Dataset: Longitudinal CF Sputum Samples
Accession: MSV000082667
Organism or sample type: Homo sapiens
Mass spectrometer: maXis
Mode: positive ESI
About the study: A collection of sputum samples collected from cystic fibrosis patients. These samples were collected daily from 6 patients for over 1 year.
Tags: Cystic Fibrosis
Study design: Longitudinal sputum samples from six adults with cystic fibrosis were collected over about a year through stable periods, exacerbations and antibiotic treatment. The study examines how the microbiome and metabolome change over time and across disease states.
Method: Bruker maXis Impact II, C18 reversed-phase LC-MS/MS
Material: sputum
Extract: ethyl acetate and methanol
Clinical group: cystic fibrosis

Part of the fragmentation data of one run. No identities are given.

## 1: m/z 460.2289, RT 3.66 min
moz = [84.081,86.094,110.070,118.084,120.079,129.101,130.063,131.067,159.091,173.091,173.130,187.105,197.087,198.075,199.182,201.120,206.096,214.192,215.138,217.138,224.177,228.133,229.115,230.162,231.168,233.110,263.139,299.212,330.172,335.171,365.169,386.230,396.220,414.229,415.235,428.157];
intensity = [176,119,299,748,337,521,999,130,541,161,448,522,127,175,137,533,133,195,191,121,163,216,257,111,137,409,185,182,268,112,164,122,116,379,113,159];

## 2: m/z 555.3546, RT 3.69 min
moz = [86.094,120.079,127.088,130.084,155.081,173.127,200.142,201.127,215.137,216.137,218.147,219.148,228.130,229.155,233.159,258.143,259.145,263.134,279.130,295.165,297.158,315.165,325.152,334.179,371.225,428.249,431.728,439.245,459.261,486.272,487.260,496.356,497.366,535.295,552.279,555.351];
intensity = [141,69,46,46,101,54,48,85,49,46,65,49,56,152,53,152,84,48,78,45,78,50,61,44,66,47,43,62,43,42,42,79,54,45,42,999];

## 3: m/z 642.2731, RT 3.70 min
moz = [86.095,132.101,157.096,167.082,173.127,187.108,199.181,201.120,215.102,229.153,245.185,263.138,298.177,302.146,342.198,367.200,412.182,413.184,429.270,430.277,462.190,462.690,471.192,511.177,516.302,517.304,518.736,519.225,520.697,541.225,567.719,568.215,593.280,639.203,640.214,642.276];
intensity = [519,752,139,227,135,355,137,187,194,121,702,234,160,121,112,185,200,117,999,199,219,119,119,324,721,224,149,194,128,315,484,256,116,361,116,154];

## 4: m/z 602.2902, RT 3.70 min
moz = [86.099,110.071,120.082,127.083,129.105,132.101,136.075,185.089,187.106,201.119,215.106,215.138,216.103,226.122,229.154,235.114,243.133,244.095,245.183,251.150,263.137,271.142,286.171,287.176,343.158,357.179,363.708,378.166,429.269,444.261,470.257,472.252,474.181,508.775,516.302,527.737];
intensity = [138,146,196,132,127,232,236,173,313,137,196,100,170,163,204,138,192,111,332,111,999,256,475,129,181,102,112,799,352,119,106,185,127,253,172,178];

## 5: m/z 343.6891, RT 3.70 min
moz = [101.072,120.082,129.064,133.059,134.064,139.083,171.092,171.109,183.149,185.091,191.122,209.057,210.038,212.098,213.090,216.096,226.082,227.062,229.154,244.090,250.079,253.161,264.100,267.120,268.083,274.073,274.105,283.111,292.092,293.084,300.127,309.119,310.102,327.126,327.178,328.131];
intensity = [92,117,81,202,118,91,96,83,145,283,87,143,101,95,78,193,128,262,167,999,105,102,94,101,98,82,98,122,257,222,94,150,294,630,80,172];

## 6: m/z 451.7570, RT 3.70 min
moz = [86.095,118.088,120.079,129.100,143.115,147.112,157.131,170.058,173.127,174.130,185.101,201.123,202.127,212.136,226.161,227.173,229.157,230.075,237.135,240.133,245.136,254.161,285.126,286.135,288.205,298.138,302.168,343.155,351.696,352.201,371.229,378.271,384.202,397.196,401.235,417.240];
intensity = [176,76,150,277,86,74,100,76,999,159,87,278,67,96,72,119,90,89,105,91,78,179,106,67,104,82,91,69,349,113,169,69,67,69,189,129];

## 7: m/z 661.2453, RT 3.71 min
moz = [187.104,215.102,215.139,229.152,263.138,276.138,279.132,299.175,317.208,412.232,429.281,430.230,458.241,505.210,505.712,517.331,519.202,519.799,528.297,554.739,555.254,555.711,570.291,603.249,603.753,604.273,612.257,612.757,613.263,613.751,614.252,615.272,658.368,658.870,659.369,661.248];
intensity = [63,54,65,54,36,33,48,34,34,35,38,31,71,56,49,34,35,31,33,41,49,59,31,31,38,47,999,668,340,62,59,62,51,36,81,393];

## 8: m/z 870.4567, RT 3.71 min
moz = [86.097,136.073,203.101,213.091,226.129,229.152,270.108,341.211,349.153,398.164,399.180,429.262,458.241,470.244,479.218,497.238,505.220,542.286,611.294,612.259,622.279,624.283,628.328,629.334,640.292,650.372,661.762,662.253,721.348,739.357,740.358,741.359,852.465,858.131,867.383,870.459];
intensity = [102,132,93,128,103,144,107,97,80,297,147,101,84,83,96,269,126,88,98,190,79,117,999,462,259,82,80,124,135,313,182,143,85,80,91,846];

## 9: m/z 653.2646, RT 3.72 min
moz = [86.094,129.100,132.102,147.080,170.090,187.106,215.103,229.153,235.112,245.182,263.140,299.170,311.171,323.167,330.167,334.167,354.194,424.254,428.250,429.266,446.203,451.242,473.176,510.288,516.298,529.733,595.766,596.274,604.272,604.768,605.268,605.761,625.285,629.327,651.294,653.261];
intensity = [142,173,378,166,156,410,352,492,158,237,161,171,252,153,137,145,228,233,411,378,165,174,199,173,166,174,209,213,808,365,180,158,190,132,154,999];

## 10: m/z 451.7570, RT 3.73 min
moz = [86.094,102.056,120.079,129.102,132.096,136.074,166.087,173.127,174.125,184.073,187.111,197.134,197.166,199.176,201.121,202.077,213.083,215.138,217.132,223.107,229.118,229.152,230.076,233.166,245.128,255.159,260.201,271.174,281.115,293.151,301.124,302.171,304.166,351.697,379.175,428.133];
intensity = [194,159,672,274,155,151,222,999,159,182,191,231,195,156,629,331,163,151,194,195,213,228,206,196,160,234,150,178,196,294,191,322,166,240,143,153];

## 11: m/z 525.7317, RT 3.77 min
moz = [84.077,110.075,116.070,120.079,129.101,130.066,159.091,187.111,199.083,201.131,215.138,229.154,233.094,239.080,240.132,244.124,245.078,256.106,260.200,263.142,273.133,274.139,276.043,284.199,301.129,318.185,323.176,341.181,389.243,438.237,460.194,468.710,508.699,509.210,512.288,525.724];
intensity = [171,125,225,237,418,216,596,135,158,156,244,141,184,123,211,166,350,140,378,155,999,161,244,152,191,218,148,199,163,170,178,134,149,133,128,230];

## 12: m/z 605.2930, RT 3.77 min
moz = [86.097,120.082,129.102,136.075,155.122,159.092,166.084,181.098,185.052,186.116,187.139,191.087,197.089,201.122,202.079,212.064,213.047,215.101,221.109,225.121,229.119,229.152,230.076,230.114,235.102,242.150,243.132,254.055,263.099,263.137,264.139,323.250,329.150,344.154,442.237,494.243];
intensity = [119,183,115,124,83,89,99,77,75,89,80,125,76,123,279,75,76,107,85,82,164,210,999,97,124,87,114,85,77,918,123,77,199,106,83,98];

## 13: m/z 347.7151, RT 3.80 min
moz = [84.041,86.096,93.043,110.071,120.078,132.100,136.074,157.132,166.056,174.052,175.116,178.133,181.108,184.104,187.107,188.111,196.108,198.054,199.107,201.120,203.140,206.130,223.154,224.160,229.121,233.138,242.142,250.171,251.150,252.152,268.174,279.131,299.144,302.162,343.189,344.167];
intensity = [46,87,54,501,177,68,160,64,52,45,48,222,51,50,103,55,47,83,67,320,52,59,518,97,132,173,83,50,999,130,124,55,58,214,84,218];

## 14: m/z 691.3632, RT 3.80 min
moz = [86.096,110.071,129.098,136.073,187.108,188.107,199.170,201.122,214.156,215.135,223.156,226.116,227.101,229.115,230.119,242.152,251.150,261.126,270.138,284.143,297.182,314.205,342.203,343.204,350.173,351.168,361.203,362.183,379.212,418.229,450.251,464.287,505.266,563.333,565.305,589.297];
intensity = [94,75,61,83,822,128,55,432,62,75,75,83,127,999,254,78,225,74,57,54,62,89,690,228,206,55,115,57,197,102,55,55,284,90,59,82];

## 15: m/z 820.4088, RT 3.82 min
moz = [136.073,187.108,199.108,213.161,215.143,217.118,227.101,229.155,241.079,277.121,295.128,296.119,300.193,314.136,356.147,357.151,415.179,443.190,443.224,443.251,455.227,521.224,522.224,526.275,542.244,599.361,608.256,609.258,655.320,657.337,729.375,802.393,806.376,816.457,818.415,820.414];
intensity = [48,71,42,69,49,57,318,81,42,66,98,53,61,70,131,52,46,87,52,46,50,999,327,54,71,46,386,115,94,50,48,54,58,61,46,478];

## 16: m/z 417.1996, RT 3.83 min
moz = [86.095,110.070,115.087,120.079,138.064,155.092,173.126,190.094,201.120,205.106,234.135,240.110,250.127,252.145,253.144,263.140,264.140,270.109,271.112,272.136,278.124,279.128,295.151,296.150,348.181,363.176,371.145,379.180,381.188,389.157,390.156,391.160,406.181,407.167,408.171,409.170];
intensity = [54,643,52,351,81,349,46,63,77,63,269,53,105,703,90,999,158,79,51,76,750,80,283,75,55,152,63,79,135,776,133,72,333,527,70,59];

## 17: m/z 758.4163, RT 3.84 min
moz = [187.107,188.109,215.139,288.156,401.236,558.304,558.804,589.279,614.839,615.341,656.859,665.366,665.865,666.368,666.871,749.412,749.909,756.328,758.414];
intensity = [999,71,32,175,61,83,47,32,98,73,38,178,177,49,49,56,57,55,251];

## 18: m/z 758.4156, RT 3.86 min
moz = [171.117,187.107,188.111,203.100,213.156,215.139,229.150,245.077,288.156,289.157,508.768,532.319,558.798,614.841,615.345,615.848,652.361,665.365,665.869,666.367,749.394,756.427,756.892];
intensity = [37,999,116,32,31,40,63,31,343,54,34,42,50,107,99,44,31,266,143,58,48,31,30];

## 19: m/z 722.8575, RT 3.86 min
moz = [185.164,213.159,229.153,230.156,243.142,244.130,263.136,278.102,344.165,346.181,355.159,377.144,468.240,476.221,489.263,526.233,538.222,558.247,565.290,583.309,584.311,585.302,588.291,629.335,637.355,638.372,649.256,663.293,666.288,667.294,684.691,719.393,719.914,720.334,720.392,722.857];
intensity = [87,131,999,234,44,72,51,51,51,43,164,53,36,42,51,39,37,50,35,386,78,55,62,65,59,35,51,44,117,54,43,52,48,35,110,40];

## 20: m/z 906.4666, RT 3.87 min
moz = [229.152,276.172,355.153,361.171,382.161,403.213,476.241,509.766,512.738,518.218,521.252,523.222,560.277,574.024,597.280,638.313,662.322,665.859,697.323,778.992,781.958,782.432,793.382,852.524,853.093,855.104,865.774,873.112,877.882,894.154,902.505,903.512,903.968,904.502,904.677,906.463];
intensity = [63,34,45,41,34,49,41,39,39,49,38,35,35,40,37,40,50,46,40,37,40,50,38,36,39,44,33,48,34,39,436,661,40,248,37,999];

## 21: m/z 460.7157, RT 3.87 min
moz = [86.093,110.071,120.076,121.081,129.103,132.102,136.077,166.082,175.120,179.085,195.087,199.187,201.121,208.068,215.135,217.133,224.111,225.096,226.103,227.174,229.123,233.154,235.115,244.126,256.113,263.139,264.139,277.126,339.171,347.139,352.188,365.149,366.167,378.167,382.182,453.192];
intensity = [132,88,248,83,83,153,86,95,99,88,101,83,220,206,165,125,98,871,94,92,138,126,78,101,125,999,124,84,141,103,95,166,125,106,278,81];

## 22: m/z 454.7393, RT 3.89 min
moz = [86.096,120.080,128.106,173.127,174.130,185.099,195.111,201.122,229.153,230.073,236.147,237.135,254.160,255.162,288.202,293.158,302.169,304.174,351.697,352.201,352.704,373.233,384.202,401.228,402.232,417.245,449.238,450.238];
intensity = [39,35,52,999,187,93,31,133,68,54,32,120,212,62,32,32,106,30,94,94,44,77,85,152,41,39,85,32];

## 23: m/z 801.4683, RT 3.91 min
moz = [158.078,172.070,229.151,244.128,279.134,299.172,336.134,353.179,369.208,372.185,399.223,416.259,447.220,468.243,483.290,500.312,501.319,503.272,540.236,553.286,554.304,557.265,558.267,571.315,587.339,642.350,652.343,653.395,670.295,670.363,671.366,778.061,783.372,794.403,799.432,801.458];
intensity = [152,123,314,125,434,289,140,171,336,160,182,129,118,219,117,325,136,229,330,152,162,449,157,339,147,161,135,121,139,272,178,135,138,125,205,999];

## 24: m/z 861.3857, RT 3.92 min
moz = [279.136,856.884,857.151,859.467,861.385];
intensity = [6,6,7,5,999];

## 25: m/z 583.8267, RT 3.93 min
moz = [101.069,177.104,183.083,189.120,200.102,201.102,205.094,212.100,215.143,229.153,233.160,242.149,254.149,279.133,299.170,300.160,318.185,319.143,324.144,325.156,325.188,342.210,385.225,396.189,403.238,413.215,425.742,438.232,453.242,481.267,498.305,499.319,525.293,526.294,566.318,581.337];
intensity = [335,216,231,479,862,221,334,497,358,582,233,245,245,274,251,231,241,368,269,309,294,421,245,345,347,242,199,209,701,207,428,227,229,999,311,245];

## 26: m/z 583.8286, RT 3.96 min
moz = [118.089,136.075,177.099,183.075,189.123,200.101,200.136,215.139,228.133,229.123,229.153,247.140,263.138,279.133,296.145,297.157,299.168,317.183,318.181,320.141,324.150,327.198,341.216,360.215,376.186,389.213,396.182,398.237,413.219,473.236,498.294,524.292,525.288,526.303,537.198,581.327];
intensity = [246,225,216,240,534,477,343,303,787,242,999,276,236,239,255,199,223,343,416,207,392,234,458,278,252,241,255,217,500,218,299,221,192,367,201,219];

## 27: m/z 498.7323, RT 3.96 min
moz = [110.070,119.044,120.079,136.076,143.116,155.090,165.053,171.147,182.080,201.120,213.125,215.141,217.132,245.124,250.125,252.141,258.141,272.134,278.127,279.152,287.133,295.151,296.151,329.148,334.657,343.235,354.185,371.231,389.152,406.181,407.168,424.195,425.195,426.211,434.203,496.221];
intensity = [518,88,439,919,109,103,505,129,999,89,114,90,671,363,145,499,132,458,290,85,97,439,178,268,156,88,92,90,110,244,276,865,97,86,164,111];

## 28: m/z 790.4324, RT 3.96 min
moz = [102.064,183.107,201.123,203.101,213.160,217.141,219.149,228.134,229.154,243.132,245.131,247.143,302.134,340.147,342.200,343.162,343.199,344.140,350.171,376.188,413.272,415.217,441.272,442.284,475.258,489.270,517.251,560.348,561.334,583.228,587.224,588.335,589.337,597.291,657.335,790.437];
intensity = [109,111,138,343,485,159,135,282,999,215,129,178,149,110,768,411,284,133,436,250,153,107,386,180,169,341,102,298,133,156,136,635,262,105,127,392];

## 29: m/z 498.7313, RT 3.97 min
moz = [110.070,115.085,120.079,129.101,136.074,145.095,165.054,166.054,173.126,182.080,183.088,187.110,201.122,217.132,245.123,247.088,252.142,263.135,272.136,278.121,294.184,295.151,314.164,318.108,329.150,334.660,389.157,406.179,407.165,424.191,426.199,434.202,477.233,495.955,496.220,496.281];
intensity = [618,124,445,130,999,148,998,138,218,925,129,135,228,428,204,152,677,138,396,254,160,329,127,146,314,167,242,185,410,901,357,208,132,192,148,248];

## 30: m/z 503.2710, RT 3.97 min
moz = [127.085,129.103,136.078,169.094,173.130,186.121,197.091,201.123,214.117,225.117,229.117,230.075,258.140,263.139,271.173,277.121,288.205,298.138,304.161,312.116,329.146,330.141,343.158,379.197,397.210,398.211,400.223,414.231,417.243,425.199,436.715,451.235,452.233,454.237,494.768,503.264];
intensity = [80,89,139,253,87,138,329,257,549,76,114,258,74,203,215,111,273,139,85,75,999,98,248,302,380,163,73,115,450,128,98,353,102,90,89,253];

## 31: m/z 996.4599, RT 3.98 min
moz = [86.092,186.077,244.124,252.142,318.176,355.159,356.154,379.158,409.243,424.184,517.170,528.266,543.252,571.265,628.315,755.495,780.861,815.383,816.387,843.120,843.378,843.621,843.672,843.883,852.866,853.450,861.401,870.622,945.274,953.459,957.577,979.432,990.393,993.537,994.032,996.452];
intensity = [55,55,94,115,54,88,60,53,55,63,77,60,55,89,60,54,59,92,64,113,166,175,63,129,91,65,65,61,90,79,54,71,54,96,76,999];

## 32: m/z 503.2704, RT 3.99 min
moz = [120.079,136.074,159.089,166.085,169.098,197.093,201.123,211.139,214.119,215.136,229.156,230.071,243.117,263.137,269.125,277.117,278.119,288.204,298.135,301.157,318.180,329.145,330.148,331.160,343.154,379.195,383.189,397.205,398.218,407.187,414.233,417.248,437.221,451.228,466.772,467.285];
intensity = [452,110,273,110,238,362,205,118,510,146,166,261,124,152,127,139,135,188,207,161,113,999,145,152,167,161,113,474,131,113,227,348,113,316,213,124];

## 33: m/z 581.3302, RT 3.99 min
moz = [84.080,86.094,120.080,129.101,185.128,186.118,197.125,201.125,226.116,227.111,229.157,233.146,234.119,244.138,262.117,262.155,263.137,286.176,292.160,319.136,340.869,443.220,511.362,515.219,517.334,528.629,537.964,538.306,543.639,548.276,556.789,557.295,563.240,575.659,575.986,581.329];
intensity = [59,73,54,135,60,84,50,64,80,57,50,175,59,95,81,74,95,52,56,90,48,50,70,48,52,59,97,59,48,110,103,61,53,145,72,999];

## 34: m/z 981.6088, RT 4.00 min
moz = [86.097,127.086,204.088,227.102,229.152,279.171,341.179,374.173,451.753,539.250,543.243,637.326,644.282,689.821,728.376,730.358,748.932,774.411,799.392,800.907,819.360,843.389,843.628,843.865,845.182,861.143,862.384,868.905,870.849,873.641,914.490,948.210,966.418,973.362,979.249,981.610];
intensity = [18,17,21,24,36,19,23,32,18,86,20,21,18,18,21,22,20,18,17,19,24,27,42,25,17,39,32,20,22,19,19,17,18,16,17,999];

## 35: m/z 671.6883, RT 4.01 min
moz = [120.080,130.062,136.074,159.091,185.164,212.137,227.100,263.138,264.142,279.097,323.170,340.188,341.190,439.254,457.265,458.267,459.267,471.223,488.248,552.335,553.347,585.304,669.415,669.499,669.698,669.896,671.696];
intensity = [97,90,48,78,32,65,126,999,169,36,129,82,42,76,726,106,84,31,31,86,34,82,191,63,37,36,47];

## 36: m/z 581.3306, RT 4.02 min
moz = [118.086,120.080,129.100,130.066,136.074,143.115,166.090,174.126,183.147,185.126,187.103,201.129,205.096,215.139,223.111,227.173,233.150,244.148,262.121,263.132,264.141,270.186,285.197,319.144,340.185,399.256,405.213,432.222,433.203,532.922,551.302,559.333,575.661,576.331,579.748,581.333];
intensity = [172,265,266,172,274,153,165,146,165,163,156,163,145,258,153,158,297,231,423,337,146,156,285,186,146,173,157,166,207,190,168,184,165,250,272,999];

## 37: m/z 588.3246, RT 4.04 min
moz = [86.095,120.079,121.083,132.101,157.133,199.178,201.123,203.100,214.117,227.176,231.096,233.165,234.167,243.130,261.157,304.152,344.177,345.160,346.162,428.246,430.248,457.260,458.251,459.246,460.251,494.762,504.239,514.809,515.792,529.776,530.283,530.804,559.306,573.330,574.337,588.329];
intensity = [142,355,68,107,69,125,103,67,242,68,152,999,207,134,451,71,160,213,71,70,67,101,116,94,160,70,102,85,176,142,119,76,75,337,181,391];

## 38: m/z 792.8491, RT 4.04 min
moz = [132.102,136.073,201.129,216.098,229.153,230.156,245.078,340.143,376.198,495.212,496.196,528.310,530.585,531.254,559.232,560.237,563.241,601.328,619.330,631.258,654.666,674.310,678.770,699.238,700.250,700.563,749.614,756.331,762.765,780.307,786.366,788.390,789.368,789.457,790.449];
intensity = [48,33,37,40,999,52,53,47,38,42,37,37,35,48,178,34,49,31,32,57,35,46,52,130,56,39,36,44,47,38,38,55,74,42,91];

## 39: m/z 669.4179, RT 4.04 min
moz = [120.079,166.082,183.145,195.112,199.106,201.120,211.144,212.137,215.139,226.120,227.102,228.105,231.171,252.132,263.136,264.146,265.142,268.146,295.180,313.154,323.172,340.189,342.203,439.251,457.265,458.265,497.248,552.337,570.355,573.802,574.296,578.306,585.301,664.863,665.361,669.415];
intensity = [180,110,93,183,312,73,90,116,66,74,649,154,167,116,999,202,68,65,92,71,253,491,107,98,529,193,88,90,76,165,141,65,232,224,165,78];

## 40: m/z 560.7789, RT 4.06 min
moz = [120.078,132.101,136.075,159.092,166.085,173.052,178.084,201.124,213.086,215.136,223.105,224.108,231.171,251.101,252.106,263.137,269.124,270.108,287.134,301.113,316.149,370.168,380.145,381.146,398.165,399.171,401.233,429.234,430.239,485.209,493.227,495.229,497.235,498.237,510.741,533.310];
intensity = [87,428,133,80,96,100,90,167,163,146,999,174,294,723,119,218,98,82,311,143,216,126,945,251,843,209,98,218,107,92,344,144,445,122,79,100];
